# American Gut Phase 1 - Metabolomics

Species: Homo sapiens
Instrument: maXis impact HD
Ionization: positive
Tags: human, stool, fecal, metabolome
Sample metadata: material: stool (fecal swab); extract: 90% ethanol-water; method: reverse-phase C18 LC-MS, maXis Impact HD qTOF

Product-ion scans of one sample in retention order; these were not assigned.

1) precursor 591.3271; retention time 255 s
  89.059/74
  102.066/31
  124.081/33
  133.085/66
  134.092/44
  138.088/41
  143.105/49
  156.101/33
  176.085/37
  177.112/39
  178.083/41
  180.101/39
  196.100/31
  199.133/98
  221.121/32
  270.841/34
  273.131/33
  284.143/35
  299.054/41
  299.136/224
  334.195/69
  345.179/32
  346.164/37
  359.136/35
  464.133/105
  464.219/75
  466.235/431
  467.239/101
  468.236/42
  468.272/33
  470.259/74
  553.333/50
  588.402/46
  589.301/165
  589.384/58
  591.332/999

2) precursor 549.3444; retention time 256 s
  115.072/18
  136.111/15
  159.071/14
  160.115/16
  198.118/28
  199.134/51
  218.164/12
  225.143/33
  227.154/28
  233.029/12
  240.160/50
  241.168/28
  243.160/14
  251.217/16
  255.185/17
  271.146/24
  299.175/218
  300.183/325
  301.188/129
  321.184/16
  356.146/13
  364.257/12
  374.144/13
  424.261/60
  425.269/46
  426.271/40
  427.202/15
  427.272/30
  479.290/20
  517.344/19
  529.262/19
  533.315/15
  546.271/14
  547.251/15
  547.334/75
  549.346/999

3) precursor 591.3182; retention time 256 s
  127.060/37
  133.084/138
  172.110/38
  173.135/38
  199.130/132
  210.115/38
  221.134/51
  226.085/39
  226.951/48
  250.084/37
  270.112/44
  272.135/46
  281.168/51
  297.094/42
  299.061/71
  299.140/355
  300.144/45
  333.185/67
  334.181/54
  339.168/36
  346.191/47
  349.203/53
  393.198/39
  397.172/38
  406.209/89
  407.212/40
  448.216/45
  464.139/76
  464.219/38
  466.233/848
  467.232/222
  468.243/98
  470.267/54
  499.270/41
  589.299/158
  591.321/999

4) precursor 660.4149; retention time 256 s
  80.056/90
  121.102/148
  126.096/90
  126.986/99
  133.085/130
  135.002/87
  141.091/105
  156.099/90
  179.009/118
  183.001/99
  221.136/164
  223.138/111
  229.140/356
  233.044/105
  249.147/93
  253.135/148
  255.162/114
  265.164/99
  277.149/90
  299.199/111
  305.128/142
  317.198/87
  427.196/189
  427.243/229
  466.662/118
  570.442/102
  577.872/108
  643.392/102
  644.386/108
  645.425/145
  649.410/102
  652.308/102
  657.367/118
  658.269/96
  658.316/105
  660.409/999

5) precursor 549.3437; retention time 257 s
  225.139/59
  227.155/33
  240.156/30
  241.171/30
  299.175/496
  300.183/908
  301.186/216
  424.257/124
  425.268/175
  426.273/115
  546.313/36
  547.313/58
  547.358/96
  549.345/999

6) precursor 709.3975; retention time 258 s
  95.089/56
  99.900/81
  152.006/45
  166.087/72
  180.106/67
  197.108/43
  202.103/49
  229.148/85
  230.142/80
  242.142/56
  264.134/49
  293.127/87
  293.195/61
  294.134/48
  327.142/40
  332.025/49
  365.206/40
  398.208/43
  404.204/87
  407.132/56
  418.240/87
  425.181/46
  465.289/40
  529.278/52
  544.612/43
  548.983/46
  585.307/49
  613.275/46
  622.974/42
  657.364/52
  659.382/48
  674.157/46
  676.490/51
  705.886/65
  706.435/82
  709.398/999

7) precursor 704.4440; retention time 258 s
  135.116/152
  139.110/142
  166.043/142
  169.126/132
  177.110/176
  178.118/166
  196.041/162
  228.143/201
  229.144/999
  229.923/176
  230.163/162
  231.152/230
  241.075/171
  251.002/157
  275.006/137
  283.183/142
  290.077/142
  301.139/186
  314.039/142
  319.070/162
  412.159/142
  456.001/152
  457.350/137
  459.259/137
  504.239/147
  533.331/157
  538.662/201
  565.815/157
  619.260/181
  625.418/181
  627.381/147
  657.256/147
  687.421/147
  690.284/147
  702.011/186
  704.445/940

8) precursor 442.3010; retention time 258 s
  89.056/39
  124.084/30
  133.087/43
  143.107/999
  144.110/79
  145.119/39
  155.087/42
  186.103/30
  193.047/31
  245.100/47
  275.180/33
  314.913/34
  317.209/30
  319.222/30
  343.164/42
  425.275/298
  440.246/40
  442.299/218

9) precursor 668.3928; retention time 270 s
  89.058/53
  133.089/36
  135.122/71
  148.122/30
  174.090/34
  198.097/33
  221.142/30
  228.072/30
  233.067/31
  249.148/40
  251.147/30
  257.832/43
  287.147/33
  307.851/32
  316.206/31
  337.175/37
  395.140/37
  397.952/40
  412.265/37
  429.120/47
  442.254/34
  446.060/36
  482.198/35
  529.214/44
  540.287/34
  591.398/31
  622.286/35
  626.289/37
  649.268/35
  651.372/45
  652.365/37
  665.275/48
  665.469/34
  666.040/32
  666.401/35
  668.397/999

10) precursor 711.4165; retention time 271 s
  144.090/15
  155.100/16
  156.080/15
  204.067/16
  210.014/14
  237.153/14
  243.129/17
  249.009/16
  278.077/15
  299.682/15
  300.197/18
  303.177/17
  314.153/14
  365.190/14
  375.197/15
  378.218/15
  385.166/14
  419.261/17
  426.176/15
  430.122/17
  439.276/14
  459.116/15
  535.318/17
  619.009/19
  622.023/14
  628.481/17
  669.991/16
  677.392/16
  685.633/17
  704.675/15
  707.482/47
  708.462/84
  709.376/34
  709.416/29
  709.514/18
  711.415/999

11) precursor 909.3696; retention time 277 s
  132.098/102
  151.098/87
  167.106/93
  184.071/99
  252.971/79
  293.180/76
  325.210/82
  343.268/76
  347.195/73
  355.154/85
  357.681/93
  363.204/76
  393.224/90
  394.232/82
  415.153/85
  417.196/110
  443.264/85
  473.146/90
  507.276/96
  551.304/76
  556.316/73
  583.340/87
  591.332/96
  603.297/87
  623.139/99
  688.365/85
  698.360/79
  715.265/85
  764.966/73
  823.168/90
  870.945/87
  891.426/85
  906.440/130
  907.430/93
  907.520/110
  909.369/999

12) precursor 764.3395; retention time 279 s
  133.084/123
  136.088/105
  177.113/93
  178.138/82
  180.104/82
  185.068/105
  189.061/91
  189.087/88
  221.152/88
  225.065/467
  245.093/120
  251.082/394
  269.091/999
  270.102/146
  277.197/88
  316.207/79
  335.160/114
  353.223/99
  388.172/102
  398.127/79
  416.164/155
  417.154/85
  431.253/143
  455.106/79
  463.129/111
  493.725/99
  496.283/79
  546.214/91
  559.322/82
  560.259/266
  561.256/161
  594.343/99
  691.389/105
  746.360/85
  761.412/91
  764.349/184

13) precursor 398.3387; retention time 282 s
  79.053/21
  115.958/20
  121.100/23
  131.083/18
  133.966/25
  137.060/22
  138.093/25
  147.076/20
  155.105/19
  176.010/21
  177.083/20
  190.119/30
  201.174/28
  207.134/28
  209.985/33
  232.214/19
  267.180/26
  271.868/20
  279.189/20
  280.137/27
  280.205/42
  282.845/18
  303.172/21
  326.163/25
  328.150/37
  337.244/19
  361.148/18
  361.242/21
  362.210/25
  364.221/32
  369.848/25
  379.235/20
  380.170/22
  381.214/19
  396.237/18
  398.343/999

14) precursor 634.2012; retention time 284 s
  87.043/96
  89.059/80
  120.085/72
  121.100/67
  126.092/149
  133.099/106
  147.068/74
  163.075/127
  193.095/69
  210.119/74
  215.074/76
  223.103/74
  278.074/198
  279.079/170
  292.089/999
  294.081/221
  307.209/72
  308.085/163
  370.720/69
  378.030/80
  415.131/86
  416.115/69
  454.157/502
  455.162/390
  456.157/270
  457.159/114
  472.166/194
  473.169/69
  569.570/76
  596.567/72
  616.195/329
  617.192/135
  618.185/212
  622.302/69
  631.316/74
  632.386/106

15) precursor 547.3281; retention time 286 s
  104.944/80
  120.083/55
  126.093/113
  142.939/60
  160.126/69
  171.115/57
  179.092/53
  185.116/86
  187.109/66
  196.103/55
  197.139/68
  221.156/60
  222.057/69
  223.142/75
  245.075/79
  253.133/84
  255.147/239
  313.136/64
  319.139/58
  320.172/53
  323.246/64
  325.166/51
  357.203/57
  420.079/64
  421.701/55
  422.245/626
  423.252/115
  458.196/51
  464.258/77
  472.280/79
  505.212/58
  513.367/53
  515.302/64
  540.306/55
  545.327/104
  547.332/999

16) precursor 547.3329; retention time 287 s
  96.052/74
  104.110/74
  123.081/104
  147.120/69
  196.124/63
  212.128/93
  214.118/89
  255.149/510
  256.151/128
  269.035/65
  271.139/143
  287.152/63
  295.086/65
  303.181/102
  312.220/69
  332.133/63
  337.167/99
  362.207/91
  364.705/65
  388.232/65
  400.706/74
  420.177/87
  422.243/625
  423.249/242
  454.337/84
  464.200/74
  467.175/67
  494.012/80
  504.758/67
  510.252/65
  527.181/89
  527.336/102
  545.207/65
  545.284/91
  545.335/266
  547.334/999

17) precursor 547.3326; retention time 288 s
  83.087/125
  115.075/89
  133.106/92
  147.069/92
  161.178/104
  173.116/89
  175.074/95
  181.106/140
  198.809/113
  254.148/101
  255.145/175
  261.143/104
  286.060/184
  299.149/98
  326.222/104
  348.202/110
  349.179/89
  376.461/95
  384.207/89
  393.117/92
  412.235/146
  414.319/86
  421.028/107
  422.247/541
  423.243/193
  433.021/101
  441.426/107
  441.915/89
  484.269/92
  493.288/128
  503.232/98
  527.302/137
  544.322/175
  545.252/140
  545.329/711
  547.328/999

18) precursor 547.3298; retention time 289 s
  89.062/76
  105.074/103
  131.051/79
  133.087/76
  180.042/76
  180.100/143
  181.099/108
  199.176/84
  211.115/108
  239.162/91
  244.142/81
  250.046/79
  254.148/103
  254.954/76
  255.150/385
  256.156/79
  273.099/76
  297.214/79
  302.096/96
  319.167/84
  319.196/76
  333.181/91
  351.120/84
  385.249/79
  396.256/103
  422.242/829
  423.246/205
  435.268/79
  451.286/91
  482.768/79
  513.270/76
  513.346/86
  532.658/84
  544.324/182
  545.336/999
  547.336/681

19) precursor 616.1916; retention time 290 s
  109.063/161
  129.072/150
  143.083/175
  144.075/212
  163.071/243
  167.937/253
  177.090/157
  186.962/222
  227.924/222
  246.922/304
  247.929/236
  278.047/150
  278.070/257
  287.952/298
  289.948/154
  290.923/181
  292.089/999
  294.082/250
  331.956/154
  352.950/195
  393.975/154
  412.133/185
  438.128/150
  439.131/154
  454.159/581
  455.163/246
  455.982/150
  456.135/469
  531.874/168
  540.009/455
  598.411/164
  613.262/359
  613.336/260
  614.238/205
  614.294/181
  616.185/192

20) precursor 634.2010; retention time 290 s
  99.047/47
  119.085/62
  145.066/135
  145.100/70
  163.075/434
  217.087/48
  230.092/58
  242.106/47
  243.105/51
  276.060/51
  277.063/110
  278.076/139
  279.078/97
  280.069/51
  292.041/49
  292.088/811
  293.100/140
  294.082/210
  295.090/59
  301.160/63
  413.124/59
  454.158/999
  455.156/494
  456.155/420
  457.155/212
  470.150/121
  472.156/97
  473.183/47
  583.319/47
  589.280/62
  605.368/47
  614.305/76
  616.197/333
  617.188/67
  618.186/150
  632.181/83

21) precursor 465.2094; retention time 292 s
  101.062/123
  119.079/108
  136.126/111
  143.087/154
  147.115/230
  155.082/117
  155.108/138
  159.116/163
  165.066/120
  175.146/101
  187.154/184
  191.095/117
  219.145/98
  224.085/105
  229.155/111
  239.171/98
  241.846/101
  279.160/141
  285.130/111
  293.217/98
  297.189/98
  304.101/114
  327.190/132
  350.167/98
  350.325/111
  385.228/141
  402.347/105
  405.197/357
  406.196/234
  413.323/114
  419.287/132
  436.709/105
  445.294/114
  463.263/267
  463.303/252
  465.206/999

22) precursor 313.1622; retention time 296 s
  102.053/74
  105.069/57
  107.049/141
  107.083/52
  113.096/94
  120.088/49
  135.077/82
  138.093/64
  142.957/49
  151.107/49
  153.085/49
  155.106/52
  161.133/82
  184.035/67
  193.092/62
  206.014/59
  206.801/92
  213.136/52
  214.136/57
  223.113/77
  227.070/54
  237.111/57
  250.246/72
  251.074/62
  255.110/69
  264.111/82
  267.162/49
  268.000/72
  272.054/54
  277.200/62
  277.223/57
  279.129/62
  295.216/92
  297.253/72
  311.194/121
  313.164/999

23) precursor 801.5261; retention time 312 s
  411.250/999
  412.254/276
  413.264/132
  414.268/33
  799.511/52

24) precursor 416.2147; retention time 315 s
  119.085/999
  120.088/99
  135.080/127
  281.138/32
  414.334/43

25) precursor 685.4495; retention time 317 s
  90.063/45
  133.103/77
  135.115/91
  145.101/60
  147.109/42
  169.928/61
  171.140/45
  172.064/41
  184.114/41
  213.130/42
  213.163/61
  227.181/57
  241.195/50
  255.210/110
  259.202/46
  261.186/54
  267.200/47
  285.140/41
  319.241/47
  329.188/61
  335.174/40
  337.251/133
  355.264/999
  356.266/184
  357.146/278
  373.274/681
  374.272/222
  375.281/43
  457.275/41
  482.570/57
  604.684/38
  637.323/70
  671.482/47
  682.354/51
  683.310/40
  683.939/38

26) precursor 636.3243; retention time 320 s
  81.032/114
  91.054/108
  123.078/126
  129.073/209
  133.085/123
  143.072/111
  155.078/117
  157.105/154
  159.121/101
  171.117/154
  182.101/123
  184.121/148
  199.147/999
  200.151/363
  203.141/160
  211.150/166
  257.187/295
  258.192/111
  258.801/114
  259.172/547
  295.068/129
  317.203/157
  319.193/326
  321.151/230
  325.257/151
  327.201/184
  377.243/114
  521.253/243
  557.309/191
  559.271/808
  559.335/148
  560.286/141
  579.270/120
  633.384/203
  634.384/123
  636.317/317

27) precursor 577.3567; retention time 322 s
  89.058/62
  97.899/72
  119.094/61
  125.099/47
  177.105/54
  183.115/50
  184.099/72
  185.152/91
  187.161/79
  188.064/59
  221.152/57
  229.161/47
  235.247/50
  239.151/55
  279.234/57
  280.034/47
  287.180/50
  297.062/50
  301.686/52
  314.281/55
  321.245/67
  351.284/59
  360.728/49
  381.219/49
  433.261/64
  441.296/67
  457.226/55
  481.370/67
  501.277/52
  521.282/47
  557.386/55
  569.281/57
  574.383/74
  575.280/72
  575.395/138
  577.352/999

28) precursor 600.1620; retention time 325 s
  89.060/139
  115.051/126
  116.056/107
  119.085/188
  147.074/158
  149.094/110
  164.032/113
  227.103/126
  241.183/129
  251.049/162
  261.826/126
  264.067/107
  266.076/275
  269.073/116
  277.059/207
  278.072/191
  279.074/152
  294.090/155
  296.071/191
  305.182/113
  357.215/120
  370.100/139
  393.126/191
  410.132/857
  411.128/362
  412.110/123
  412.137/259
  415.190/110
  436.108/113
  454.119/304
  455.119/239
  456.121/129
  497.354/120
  597.301/171
  597.364/116
  600.164/999

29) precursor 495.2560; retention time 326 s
  89.059/71
  109.100/101
  119.088/66
  131.085/49
  133.106/62
  147.119/75
  171.137/61
  175.148/363
  184.075/168
  189.161/52
  228.215/48
  230.159/59
  247.160/85
  257.155/70
  261.188/49
  277.220/56
  311.258/49
  317.209/53
  347.240/63
  357.281/73
  373.196/73
  375.216/243
  376.215/52
  377.188/49
  383.291/67
  415.233/51
  435.232/116
  436.235/63
  437.220/125
  438.218/54
  456.342/75
  475.339/52
  479.346/68
  493.247/105
  493.322/68
  495.258/999

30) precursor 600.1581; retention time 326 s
  103.051/112
  133.088/152
  162.102/124
  171.139/202
  177.107/136
  215.084/121
  215.122/105
  227.194/102
  265.073/133
  266.073/270
  277.062/124
  277.912/109
  278.061/251
  280.085/363
  292.087/214
  294.066/186
  392.108/161
  395.247/99
  410.129/999
  411.134/223
  412.137/112
  442.694/109
  454.115/254
  454.384/127
  455.131/130
  456.139/211
  472.757/105
  477.254/102
  537.240/115
  567.219/102
  581.375/109
  583.441/133
  597.292/602
  597.341/149
  597.386/109
  600.165/484

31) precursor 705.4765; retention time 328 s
  81.069/39
  123.114/49
  125.098/39
  132.088/34
  133.102/34
  149.133/56
  161.094/34
  161.128/34
  163.110/38
  169.100/30
  175.146/53
  183.131/30
  213.166/32
  221.153/61
  223.166/33
  225.164/41
  235.159/41
  261.196/36
  277.214/45
  285.184/37
  295.229/52
  337.252/139
  338.266/73
  339.271/48
  345.208/62
  355.265/421
  356.265/165
  357.279/999
  358.280/263
  373.275/359
  374.277/129
  375.284/94
  376.285/49
  393.307/32
  640.023/34
  646.317/48

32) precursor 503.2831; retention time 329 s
  83.085/27
  85.064/28
  104.111/26
  116.033/24
  128.074/25
  133.088/25
  134.094/35
  137.055/29
  145.084/27
  153.089/39
  159.119/48
  161.132/25
  171.140/28
  184.073/88
  187.109/57
  201.165/47
  223.132/25
  224.110/25
  225.164/26
  243.169/30
  247.167/52
  253.212/26
  254.163/26
  275.204/25
  307.195/37
  374.340/37
  381.239/46
  429.284/28
  441.316/26
  455.256/25
  467.334/34
  488.306/25
  500.240/36
  500.328/44
  501.339/38
  503.283/999

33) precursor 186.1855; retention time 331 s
  85.103/50
  107.085/55
  140.998/55
  145.933/85
  148.088/42
  163.108/60
  163.937/52
  186.188/999

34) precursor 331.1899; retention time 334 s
  121.104/60
  131.088/50
  149.129/55
  151.150/56
  159.053/51
  165.086/77
  167.084/94
  173.058/94
  181.120/50
  191.115/55
  197.059/80
  198.102/65
  205.123/156
  215.107/431
  216.114/135
  224.116/70
  225.128/74
  227.999/53
  229.088/58
  229.117/80
  242.130/99
  243.138/183
  245.153/60
  255.195/65
  257.116/65
  257.188/106
  267.171/253
  271.135/97
  277.224/77
  285.187/999
  286.196/97
  289.150/132
  298.236/60
  303.194/132
  314.179/58
  331.193/843

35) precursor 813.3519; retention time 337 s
  87.046/56
  89.061/93
  129.068/80
  133.088/67
  157.100/72
  177.119/56
  183.123/56
  251.185/144
  252.192/77
  311.197/69
  312.204/99
  313.202/77
  316.245/61
  372.223/104
  453.224/59
  458.452/59
  469.406/61
  513.249/96
  573.256/59
  633.295/106
  643.391/64
  689.306/90
  691.338/59
  693.305/149
  694.330/67
  751.353/91
  753.334/333
  754.243/80
  754.324/77
  754.378/66
  755.321/62
  809.352/70
  810.383/59
  810.414/64
  811.371/270
  813.357/999

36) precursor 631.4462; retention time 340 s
  89.060/50
  133.085/58
  199.169/999
  200.173/118
  613.416/133
  614.421/48
  631.446/191

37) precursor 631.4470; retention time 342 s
  89.059/46
  133.085/77
  199.169/999
  200.172/127
  613.417/101
  614.421/31
  631.446/142

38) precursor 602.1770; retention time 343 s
  103.039/52
  129.071/80
  131.083/53
  199.169/999
  200.174/78
  242.099/57
  266.076/88
  277.061/77
  278.073/298
  279.078/210
  280.073/111
  281.078/84
  292.092/191
  294.083/101
  304.086/71
  392.116/142
  394.133/308
  410.131/254
  411.132/107
  412.142/214
  413.142/64
  422.168/203
  423.169/68
  438.123/154
  439.127/55
  440.177/242
  441.179/75
  456.135/156
  472.115/163
  474.115/53
  547.336/88
  583.364/71
  584.175/135
  585.165/77
  600.394/491
  602.176/696

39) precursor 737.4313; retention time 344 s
  89.059/35
  101.062/33
  118.087/59
  125.098/32
  133.096/47
  136.126/42
  143.087/36
  147.116/37
  171.137/32
  179.097/33
  188.099/77
  199.171/98
  221.135/36
  245.156/35
  281.249/38
  303.198/31
  363.684/42
  379.243/45
  413.269/54
  458.244/35
  475.285/47
  496.245/35
  524.253/45
  525.232/32
  549.280/46
  554.592/37
  569.704/43
  607.434/36
  614.369/42
  629.357/35
  679.325/90
  725.254/33
  734.423/38
  734.474/115
  735.490/341
  737.431/999

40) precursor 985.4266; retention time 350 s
  157.101/83
  182.973/86
  195.114/86
  201.130/88
  210.102/83
  221.141/83
  239.143/148
  242.151/86
  308.130/81
  339.191/83
  363.229/121
  364.238/91
  371.170/136
  519.292/103
  625.300/83
  655.260/106
  686.383/86
  745.350/103
  745.395/123
  775.833/88
  865.392/108
  866.400/83
  871.378/81
  886.584/93
  914.040/78
  923.428/179
  924.436/88
  925.413/169
  926.290/126
  926.394/116
  927.408/121
  979.375/93
  981.452/118
  982.448/154
  983.454/400
  985.420/999
